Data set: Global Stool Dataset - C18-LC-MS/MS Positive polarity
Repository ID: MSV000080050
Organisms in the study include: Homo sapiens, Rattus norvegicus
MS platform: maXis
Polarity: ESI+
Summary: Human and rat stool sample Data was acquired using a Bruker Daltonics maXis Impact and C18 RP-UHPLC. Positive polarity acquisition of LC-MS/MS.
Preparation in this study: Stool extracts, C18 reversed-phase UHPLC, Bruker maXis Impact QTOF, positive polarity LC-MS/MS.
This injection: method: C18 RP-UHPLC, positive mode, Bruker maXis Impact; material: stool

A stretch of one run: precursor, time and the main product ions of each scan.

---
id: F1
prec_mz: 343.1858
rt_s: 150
mz: [343.185,341.208,295.199,224.091,152.069,296.205,277.152,141.100,155.116,101.059,198.111,341.173,197.129,124.039,208.095,110.070,156.101,130.086]
I: [100,16,13,11,11,10,9,8,8,8,8,7,7,7,7,7,7,7]

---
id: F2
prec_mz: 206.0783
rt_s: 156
mz: [206.079,123.068,94.064,95.073,130.067,136.075,143.063,164.108,130.000,93.867,130.041,131.054,133.075,161.071,200.118,134.058,145.090,147.063]
I: [100,46,24,13,5,5,5,4,4,4,4,4,4,4,4,4,4,4]

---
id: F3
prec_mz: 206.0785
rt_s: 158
mz: [206.078,123.067,94.065,124.072,95.072,122.061,137.072,122.083,69.935,168.073,196.989,164.985,75.967,167.008,121.868,80.086,187.123,200.034]
I: [100,40,17,7,7,4,3,2,2,2,2,2,2,2,2,2,2,2]

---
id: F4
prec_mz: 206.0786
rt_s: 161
mz: [206.078,123.068,94.066,95.072,124.072,107.072,186.070,122.060,136.078,93.057,168.071,163.126,108.046,133.063,149.094,85.010,172.008,96.077]
I: [100,35,14,7,6,2,2,2,2,1,1,1,1,1,1,1,1,1]

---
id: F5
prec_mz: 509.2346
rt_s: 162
mz: [281.088,191.092,237.097,209.102,253.093,208.070,394.168,136.075,192.086,507.226,231.097,129.100,223.086,110.094,263.142,187.074,208.103,177.104]
I: [100,66,56,54,45,34,33,32,29,28,28,27,24,21,21,21,21,20]

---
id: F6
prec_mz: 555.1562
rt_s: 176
mz: [145.050,333.050,210.044,401.073,311.165,199.055,219.052,127.037,339.082,365.072,320.120,429.113,169.052,261.026,461.101,109.027,129.066,200.065]
I: [100,92,78,73,67,63,59,57,50,47,45,44,43,43,43,42,41,40]

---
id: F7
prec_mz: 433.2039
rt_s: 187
mz: [433.203,157.132,197.131,229.119,243.132,187.106,130.054,172.114,187.143,173.125,171.112,110.069,263.137,240.129,136.074,353.172,241.130,397.176]
I: [100,16,8,8,8,6,6,6,6,6,6,6,6,6,6,5,5,5]

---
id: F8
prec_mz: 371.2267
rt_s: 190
mz: [196.144,197.128,169.133,129.066,214.155,129.102,152.105,132.103,215.140,252.120,140.069,110.070,145.077,136.073,190.087,180.101,369.197,199.071]
I: [100,77,31,29,28,23,20,19,18,18,16,16,16,15,15,14,14,14]

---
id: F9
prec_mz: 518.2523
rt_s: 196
mz: [187.108,136.076,240.134,129.102,188.110,120.080,141.102,275.099,387.186,209.093,181.097,102.055,173.130,258.108,231.097,143.115,201.123,110.071]
I: [100,27,16,15,11,10,10,10,10,9,9,9,9,9,8,8,8,7]

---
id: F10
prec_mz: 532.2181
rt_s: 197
mz: [473.143,474.145,275.091,532.215,297.110,325.106,342.109,173.128,136.075,231.063,229.152,319.081,120.084,187.142,129.102,143.117,187.105,173.097]
I: [100,37,23,15,10,10,8,8,8,7,7,7,6,6,6,6,6,5]

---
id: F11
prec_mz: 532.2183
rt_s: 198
mz: [473.143,474.147,275.090,143.117,475.150,286.138,293.079,187.144,357.133,532.213,185.128,199.179,201.123,325.106,120.083,110.071,171.112,265.085]
I: [100,25,14,11,8,7,6,6,6,6,6,5,5,5,5,5,5,5]

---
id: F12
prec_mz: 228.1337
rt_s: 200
mz: [181.075,199.085,154.064,182.078,200.090,168.079,155.062,110.072,156.061,180.069,103.054,166.048,184.040,160.130,107.049,202.083,154.089,175.074]
I: [100,69,62,20,14,12,11,10,8,8,7,6,6,6,6,6,5,5]

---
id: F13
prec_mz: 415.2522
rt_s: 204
mz: [133.084,290.138,229.155,129.100,291.144,413.223,180.104,227.098,120.080,158.120,197.128,166.084,110.071,218.110,214.145,271.165,413.176,281.188]
I: [100,80,71,56,48,47,46,45,43,40,39,38,36,36,36,35,35,35]

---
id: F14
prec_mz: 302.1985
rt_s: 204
mz: [143.118,302.196,184.134,266.174,144.122,112.075,149.093,140.070,238.178,168.103,100.075,160.070,267.180,168.082,180.101,110.070,132.100,138.093]
I: [100,31,19,17,14,14,12,12,12,11,11,10,10,10,9,9,9,8]

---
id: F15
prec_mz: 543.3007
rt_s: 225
mz: [541.261,133.085,187.106,164.070,120.043,155.071,215.137,229.154,120.079,227.099,131.069,235.110,99.043,177.109,201.126,243.135,111.044,257.092]
I: [100,70,66,65,45,42,41,39,38,36,36,36,35,34,32,32,31,31]

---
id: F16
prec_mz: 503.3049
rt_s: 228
mz: [133.086,129.101,136.076,213.087,159.087,120.081,180.102,130.085,279.137,215.137,310.130,171.111,187.107,225.108,240.134,285.145,177.113,182.080]
I: [100,87,81,62,61,60,55,49,47,44,37,36,36,35,34,34,33,33]

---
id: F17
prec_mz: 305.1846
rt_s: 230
mz: [180.101,120.078,136.076,164.070,110.069,161.104,208.133,138.093,149.071,105.068,193.095,261.155,239.171,133.100,257.172,162.094,272.118,289.155]
I: [100,51,44,32,32,26,26,24,24,23,22,22,20,20,19,18,18,18]

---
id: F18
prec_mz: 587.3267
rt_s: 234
mz: [585.288,125.060,133.084,155.070,180.100,201.124,168.102,129.101,181.100,177.112,120.080,215.136,167.071,244.127,222.117,133.063,199.099,344.138]
I: [100,20,19,17,16,14,12,11,11,10,10,9,9,9,9,9,9,9]

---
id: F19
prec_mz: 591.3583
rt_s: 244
mz: [133.085,180.100,177.113,301.150,175.119,120.080,223.108,287.133,436.241,201.123,215.141,294.133,134.090,283.140,207.109,226.121,576.311,302.150]
I: [100,40,36,32,29,28,21,20,20,20,19,19,18,18,16,16,15,15]

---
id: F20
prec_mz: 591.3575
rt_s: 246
mz: [120.081,133.085,180.101,207.112,175.117,177.111,435.188,303.170,201.124,200.140,159.091,301.152,436.245,229.154,223.108,226.117,244.133,343.199]
I: [100,97,93,90,87,70,61,60,54,52,50,49,49,48,48,48,48,48]

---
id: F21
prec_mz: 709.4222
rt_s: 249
mz: [133.087,177.112,180.101,116.068,182.081,219.117,166.084,231.096,297.110,339.200,221.136,136.076,187.106,194.122,228.134,147.105,219.148,458.162]
I: [100,53,39,26,25,23,16,16,15,15,15,14,14,14,14,14,14,14]

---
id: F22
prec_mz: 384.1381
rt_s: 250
mz: [384.138,312.092,297.069,339.079,311.085,313.094,340.082,298.072,252.073,324.056,314.091,253.078,180.101,164.070,267.097,296.063,299.066,341.082]
I: [100,34,28,25,17,6,5,4,3,3,3,2,2,2,2,2,1,1]

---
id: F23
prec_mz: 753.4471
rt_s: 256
mz: [133.085,177.113,180.103,182.079,221.140,229.115,136.074,215.137,155.069,322.185,334.135,164.071,268.120,229.158,416.199,305.183,365.213,245.109]
I: [100,60,52,38,26,26,25,24,23,20,19,19,19,18,18,17,16,16]

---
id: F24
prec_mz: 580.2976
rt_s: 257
mz: [276.119,180.101,277.122,580.297,258.106,275.135,170.057,181.102]
I: [100,23,14,5,4,4,3,2]

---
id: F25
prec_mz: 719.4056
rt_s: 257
mz: [717.367,133.086,201.123,180.102,442.264,314.208,242.149,279.133,155.072,177.112,370.082,131.071,173.127,182.081,244.125,286.137,229.154,227.103]
I: [100,37,22,22,21,20,18,16,16,15,13,12,11,10,10,10,10,9]

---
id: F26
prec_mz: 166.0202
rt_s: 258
mz: [166.019,137.017,134.047,138.023,133.040,138.001,107.035,139.011,108.046,135.050,105.045,111.013,106.029,148.008,121.040,111.996,110.008,95.881]
I: [100,66,49,14,9,8,7,6,6,6,4,3,3,3,3,2,2,2]

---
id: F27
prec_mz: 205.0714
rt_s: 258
mz: [136.076,107.073,106.065,108.080,166.020,122.059,137.078,190.046,137.017,134.047,109.084,123.066,167.022,94.064,205.070,92.049,93.058,168.012]
I: [100,68,56,35,27,24,14,11,7,5,4,4,4,4,3,3,3,3]

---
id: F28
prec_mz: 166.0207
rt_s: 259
mz: [166.019,137.017,134.047,138.023,139.011,133.038,106.053,107.037,105.044,108.046,138.004,135.050,148.008,121.039,110.007,106.029,111.012,148.996]
I: [100,66,50,17,7,7,7,7,6,5,5,5,4,3,3,3,3,3]

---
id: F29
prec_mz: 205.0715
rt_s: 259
mz: [136.076,107.073,166.019,106.065,108.080,122.060,137.016,137.079,134.047,205.071,168.016,167.022,123.064,190.048,109.084,185.066,92.049,138.022]
I: [100,59,58,43,38,20,11,9,5,5,5,5,4,4,4,3,3,3]

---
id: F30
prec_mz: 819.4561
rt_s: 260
mz: [819.457,370.084,177.112,799.482,180.099,175.095]
I: [100,1,1,1,1,1]

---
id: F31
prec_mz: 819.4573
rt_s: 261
mz: [819.456,133.086,177.111,178.116,180.101,335.196,543.200,147.109,105.071,135.093,166.088,277.125,317.132,815.513,303.175,375.145,292.119,182.080]
I: [100,2,1,1,1,1,1,1,1,1,1,1,1,1,1,1,1,1]

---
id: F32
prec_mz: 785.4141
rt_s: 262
mz: [785.415,180.100,133.085,177.116,332.101,316.152,187.108,171.071,182.082,229.155]
I: [100,1,1,1,1,1,1,1,1,1]

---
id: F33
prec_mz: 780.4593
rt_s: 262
mz: [133.086,177.112,763.432,155.070,780.458,173.081,764.434,111.043,287.147,370.081,99.044,131.071,156.074,175.097,195.122,180.102,217.108,221.135]
I: [100,56,43,37,31,25,20,20,19,19,19,18,18,16,16,15,14,14]

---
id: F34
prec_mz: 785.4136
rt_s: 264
mz: [785.413,180.101,475.259,291.171,370.085,335.201,300.155,155.070,477.222,102.054,243.088,166.084,342.199,177.110,164.067,171.114,293.132,133.087]
I: [100,5,3,3,3,3,3,3,2,2,2,2,2,2,2,2,2,2]

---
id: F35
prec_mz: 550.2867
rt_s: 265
mz: [258.108,550.287,168.076,198.087,180.102,240.098,294.134,460.255,228.098,259.111,132.076,461.256,335.195,220.096,223.106,295.137,168.101,194.093]
I: [100,62,40,36,36,36,28,25,17,16,13,10,10,9,9,9,8,8]

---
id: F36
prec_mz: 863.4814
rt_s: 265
mz: [863.482,133.086,177.112,293.188,180.102,178.118,529.296,309.182,155.070,168.096,861.422,392.150,187.070]
I: [100,1,1,1,1,1,1,1,1,1,1,1,1]

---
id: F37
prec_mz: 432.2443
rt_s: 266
mz: [180.101,393.209,166.086,349.184,361.183,305.157,405.208,177.110,133.085,141.065,120.079,122.096,263.137,136.075,287.140,217.104,317.154,235.109]
I: [100,63,58,58,58,55,49,43,41,37,35,32,32,30,28,26,24,24]

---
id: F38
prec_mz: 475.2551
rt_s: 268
mz: [475.254,180.102,350.170,183.076,290.149,171.075,181.105,349.151,125.071,415.232,291.149,351.171,332.158,126.092,260.142,153.065,169.060,168.102]
I: [100,66,22,15,11,11,8,8,8,6,4,4,4,4,3,3,3,3]

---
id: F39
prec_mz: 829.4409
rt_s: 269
mz: [829.441,180.103,182.080,490.262,133.085,305.185,827.375,146.092,397.250,166.090,344.182,491.257,142.084,159.070,289.158,335.199,475.252,201.123]
I: [100,4,3,2,2,2,2,2,1,1,1,1,1,1,1,1,1,1]

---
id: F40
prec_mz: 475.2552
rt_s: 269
mz: [475.255,180.101,350.169,349.152,171.075,183.076,181.106,290.153,168.101,184.072,125.070,270.125,201.122,415.236,120.081,313.126,126.091,260.138]
I: [100,74,27,21,20,16,13,12,11,10,9,8,7,6,6,6,6,5]

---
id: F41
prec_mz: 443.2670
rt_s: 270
mz: [133.086,136.076,145.084,317.149,177.111,120.080,180.103,273.123,166.086,299.138,141.066,318.157,168.101,134.092,283.143,101.059,152.071,236.034]
I: [100,64,64,62,57,56,54,51,46,44,37,33,24,23,23,22,21,21]

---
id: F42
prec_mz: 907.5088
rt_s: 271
mz: [907.510,180.101,133.087,305.188,182.083,134.087,177.112,905.427,374.120,388.208,193.117,166.087,145.086,190.116,359.183,255.113,584.292,222.110]
I: [100,2,2,2,1,1,1,1,1,1,1,1,1,1,1,1,1,1]

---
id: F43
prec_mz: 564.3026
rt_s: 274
mz: [272.124,182.092,564.302,254.113,260.123,180.102,273.127,183.095,255.117,356.148,212.102,261.126,236.100,305.186,224.100,181.104,274.127,168.100]
I: [100,51,45,25,24,14,12,6,4,3,3,3,3,3,2,2,2,2]

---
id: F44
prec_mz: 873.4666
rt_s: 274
mz: [873.468,305.185,180.101,166.087,206.079,293.162,147.073,177.112,306.184,245.163,123.044,215.138,333.147,357.197,328.221,168.104,528.300,256.142]
I: [100,11,7,3,3,3,2,2,2,2,2,2,2,2,2,2,2,2]

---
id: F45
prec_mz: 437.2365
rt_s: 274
mz: [180.101,295.144,133.086,294.135,375.194,136.078,181.105,126.091,168.101,303.143,299.139,130.088,305.154,150.092,192.100,175.120,177.107,435.274]
I: [100,36,23,23,21,19,19,18,18,18,17,16,16,15,15,14,14,14]

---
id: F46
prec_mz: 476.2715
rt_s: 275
mz: [180.102,133.086,229.154,349.180,171.077,393.208,437.236,120.082,305.157,405.210,168.103,145.087,177.113,290.101,449.234,261.128,361.182,230.158]
I: [100,51,51,47,40,38,35,26,25,22,21,18,17,15,15,15,15,13]

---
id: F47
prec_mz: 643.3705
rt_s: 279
mz: [305.186,180.102,324.171,166.086,306.190,245.165,168.101,138.091,181.105,325.175,246.167,167.090,307.191]
I: [100,66,58,25,21,16,8,7,7,6,4,3,2]

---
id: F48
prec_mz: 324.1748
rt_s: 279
mz: [252.128,251.120,324.174,279.114,253.130,237.103,280.117,180.102,108.081,236.094,168.102,238.107,264.090]
I: [100,96,89,79,29,12,12,8,7,4,3,3,3]

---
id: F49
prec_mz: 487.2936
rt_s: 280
mz: [198.087,180.102,133.086,168.102,180.076,137.070,177.111,343.165,484.299,485.304,166.087,156.076,181.106,293.187,145.085,186.090,126.092,246.107]
I: [100,57,56,46,31,30,24,24,23,21,17,16,15,14,14,14,14,12]

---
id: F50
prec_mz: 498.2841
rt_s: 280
mz: [180.101,133.086,481.263,437.234,493.260,405.206,393.208,194.081,349.180,181.105,449.231,375.191,168.101,496.237,148.077,177.112,166.086,361.185]
I: [100,28,27,26,25,24,23,20,19,19,16,15,15,13,12,12,12,12]

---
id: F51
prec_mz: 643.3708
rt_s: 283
mz: [305.186,180.102,324.171,166.087,306.188,245.165,138.092,181.105,168.101,325.173,167.091,485.136,246.166,468.245,307.190,287.174,120.079,108.078]
I: [100,73,42,23,18,17,11,9,8,5,5,4,4,3,3,3,3,2]

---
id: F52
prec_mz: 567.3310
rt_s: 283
mz: [180.102,133.087,155.069,177.112,168.100,565.292,305.187,166.085,331.171,126.090,276.093,564.296,181.105,247.104,164.073,130.087,243.128,136.078]
I: [100,44,32,32,29,22,19,19,18,18,18,16,16,14,14,14,14,13]

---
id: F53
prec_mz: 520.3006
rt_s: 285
mz: [334.202,180.102,196.108,274.178,168.103,335.205,218.058,486.271,170.117,520.301,182.117,293.186,178.096,459.285,214.109,166.087,303.171,133.086]
I: [100,92,58,35,35,34,18,18,18,18,16,16,15,14,14,14,13,13]

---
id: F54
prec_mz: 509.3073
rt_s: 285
mz: [180.101,133.086,120.082,218.092,168.103,177.114,126.092,293.183,166.087,506.266,506.763,305.185,192.103,202.083,150.056,130.084,175.095,233.091]
I: [100,46,35,35,27,25,22,21,20,18,16,15,15,15,14,13,13,13]

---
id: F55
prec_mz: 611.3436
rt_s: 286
mz: [611.344,470.265,345.181,486.261,344.173,471.269,343.165,487.263,346.184,609.326,180.102,166.086,608.819,468.249,608.319,469.253,472.272,347.187]
I: [100,69,68,51,22,17,14,14,12,10,8,6,5,5,3,3,3,3]

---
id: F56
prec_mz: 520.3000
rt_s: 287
mz: [180.102,334.203,196.106,200.049,168.102,218.058,274.179,520.298,214.106,335.205,181.105,459.284,184.133,126.091,399.263,178.097,182.117,170.114]
I: [100,62,29,28,28,23,21,15,14,14,14,11,10,10,10,10,10,10]

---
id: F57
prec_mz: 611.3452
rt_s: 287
mz: [345.181,611.344,470.266,486.261,344.173,471.269,487.264,343.165,346.185,609.328,180.103,166.086,468.250,472.271,608.817,305.185,608.317,469.254]
I: [100,92,63,56,27,19,19,19,17,11,9,8,4,4,3,3,3,3]

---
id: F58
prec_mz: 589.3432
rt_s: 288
mz: [180.102,133.087,586.302,177.111,155.068,305.184,166.086,137.061,181.104,345.179,297.155,587.301,126.094,210.113,267.116,347.155,130.085,111.043]
I: [100,53,28,23,21,20,19,15,15,15,14,13,13,13,13,13,12,12]

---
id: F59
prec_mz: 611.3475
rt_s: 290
mz: [470.267,611.346,345.182,486.261,471.269,487.263,346.185,166.087,180.102,344.172,142.086,488.266,124.075,472.272,609.330,343.166,126.092,347.187]
I: [100,94,92,69,27,19,17,8,6,5,5,4,4,3,3,3,2,2]

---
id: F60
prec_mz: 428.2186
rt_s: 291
mz: [243.113,303.134,368.197,350.187,304.139,244.116,126.091,428.219,167.093,180.102,369.199,108.082,285.125,166.086,138.054,168.101,410.209,351.187]
I: [100,75,33,28,20,17,15,14,13,13,10,9,9,8,7,6,6,5]

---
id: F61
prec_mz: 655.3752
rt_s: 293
mz: [180.102,653.347,652.845,652.343,133.086,305.187,295.165,177.111,208.095,653.852,437.236,510.218,166.086,168.102,261.130,359.160,155.074,393.211]
I: [100,85,84,80,37,34,28,27,23,23,17,14,14,13,13,12,12,12]

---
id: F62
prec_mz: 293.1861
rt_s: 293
mz: [244.122,221.107,236.130,259.146,235.121,204.141,162.092,180.101,159.093,108.078,275.140,229.101,187.086,230.107,247.162,110.069,220.099,166.085]
I: [100,97,82,81,77,70,68,60,56,55,53,51,48,47,46,45,45,44]

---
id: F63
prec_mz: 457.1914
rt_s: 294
mz: [166.087,457.191,167.092,168.101,122.097,150.091,275.175,167.027,165.011,108.081,180.102,126.091,291.171,281.114,231.149,106.066,397.169,314.095]
I: [100,17,16,12,11,10,7,6,4,4,4,3,3,3,3,3,3,3]

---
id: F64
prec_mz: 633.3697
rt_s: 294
mz: [343.166,344.171,133.086,469.258,180.101,510.225,512.237,177.112,466.231,155.069,467.240,630.829,511.230,331.173,111.044]
I: [100,45,10,9,8,6,5,4,4,4,4,3,3,2,2]

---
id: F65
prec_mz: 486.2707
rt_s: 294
mz: [361.186,484.299,196.108,180.102,486.270,182.092,345.144,263.139,420.286,466.290,110.070,138.090,166.087,178.099,362.188,168.066,126.091,156.078]
I: [100,83,81,61,47,43,35,34,32,24,20,20,20,19,19,18,16,16]

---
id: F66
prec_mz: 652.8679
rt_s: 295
mz: [180.102,305.185,133.085,177.112,437.235,349.188,168.101,343.166,155.070,175.095,347.122,261.130,201.116,181.102,393.213,166.087,137.060,359.163]
I: [100,74,71,38,38,35,24,22,22,22,20,20,20,19,18,18,17,15]

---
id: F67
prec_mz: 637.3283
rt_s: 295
mz: [344.177,343.168,637.328,345.178,469.259,512.241,470.262,513.244,346.179,468.251,271.145,344.782,329.149,471.266]
I: [100,70,49,46,38,27,12,7,5,4,4,3,3,2]

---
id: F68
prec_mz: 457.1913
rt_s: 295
mz: [166.086,457.190,167.092,414.301,168.102,150.091,275.176,122.096,167.028,180.102,165.011,281.115,331.163,108.082,291.169,231.154,397.171,106.065]
I: [100,20,18,14,13,11,9,9,9,9,6,5,5,4,4,4,4,3]

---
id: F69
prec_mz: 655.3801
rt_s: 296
mz: [133.086,180.103,177.112,652.344,305.185,652.847,653.346,243.122,181.104,155.071,287.148,239.149,637.324,111.044,295.164,638.323,175.097,137.062]
I: [100,62,52,38,31,26,23,22,21,21,21,20,18,18,17,16,16,14]

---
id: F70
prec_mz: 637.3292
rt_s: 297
mz: [344.176,343.168,637.328,345.178,469.259,512.241,470.263,513.244,346.180,271.145,468.250,344.782]
I: [100,63,45,40,31,22,9,7,4,4,4,2]

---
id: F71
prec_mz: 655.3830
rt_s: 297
mz: [180.101,133.087,177.112,652.345,652.848,155.071,305.187,168.101,653.346,111.044,194.117,283.172,195.122,343.164,637.322,512.237,287.149,344.176]
I: [100,86,53,27,27,24,23,21,19,18,17,16,16,16,16,14,14,13]

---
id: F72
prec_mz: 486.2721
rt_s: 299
mz: [361.188,486.272,362.190,196.108,343.176,182.092,178.097,180.103,363.193,484.303,344.180,345.145,197.110]
I: [100,28,22,14,9,7,6,5,4,3,3,2,2]

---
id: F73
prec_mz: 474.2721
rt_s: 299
mz: [182.093,136.087,180.102,474.272,183.096,170.093,182.128,168.101]
I: [100,12,11,10,9,6,5,5]

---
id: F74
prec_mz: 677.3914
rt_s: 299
mz: [133.086,180.102,177.112,674.357,675.359,111.045,674.855,155.070,287.147,243.124,195.123,393.205,239.149,371.184,113.060,221.136,305.187,175.098]
I: [100,78,47,27,26,22,22,20,19,16,15,15,13,13,12,12,12,11]
